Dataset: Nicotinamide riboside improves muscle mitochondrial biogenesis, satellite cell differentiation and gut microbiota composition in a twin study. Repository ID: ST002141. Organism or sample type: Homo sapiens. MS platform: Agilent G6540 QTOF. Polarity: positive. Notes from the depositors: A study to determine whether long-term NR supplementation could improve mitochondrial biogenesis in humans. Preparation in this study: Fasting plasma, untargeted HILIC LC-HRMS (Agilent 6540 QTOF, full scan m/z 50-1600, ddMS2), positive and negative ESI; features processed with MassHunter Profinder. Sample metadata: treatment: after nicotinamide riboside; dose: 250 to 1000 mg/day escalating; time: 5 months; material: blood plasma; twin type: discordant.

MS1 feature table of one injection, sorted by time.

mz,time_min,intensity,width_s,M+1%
175.001,1.54,6.9e2,2,-
584.258,1.54,6.0e2,12,-
297.244,1.54,5.9e2,5,-
538.537,1.54,5.5e2,10,-
251.152,1.54,5.3e2,17,-
709.102,1.54,5.3e2,4,-
654.180,1.54,5.2e2,2,-
307.146,1.54,5.2e2,3,-
210.159,1.54,4.9e2,5,-
711.105,1.55,9.0e2,5,52
351.265,1.55,7.1e2,4,-
218.078,1.55,6.8e2,13,-
813.010,1.55,5.9e2,4,-
815.008,1.55,5.9e2,2,-
59.060,1.55,5.7e2,17,-
333.298,1.55,4.7e2,8,-
337.141,1.56,1.1e3,4,-
963.640,1.56,1.1e3,4,59
282.279,1.56,7.5e2,15,-
162.127,1.56,5.7e2,9,-
279.161,1.56,5.6e2,5,-
266.108,1.56,4.5e2,9,-
337.145,1.57,1.0e3,5,-
428.337,1.57,8.8e2,8,-
604.153,1.57,7.1e2,4,-
602.152,1.57,6.9e2,4,-
506.268,1.57,6.4e2,4,-
119.089,1.57,5.9e2,6,-
156.113,1.57,5.3e2,5,-
385.352,1.57,4.6e2,6,-
629.179,1.57,4.6e2,4,-
283.129,1.57,4.6e2,2,-
144.081,1.57,4.4e2,4,-
410.347,1.57,4.3e2,6,-
732.549,1.57,4.0e2,11,-
60.080,1.58,1.3e3,3,-
469.392,1.58,1.0e3,56,-
199.131,1.58,7.8e2,10,-
378.327,1.58,6.5e2,4,-
146.061,1.58,6.5e2,5,-
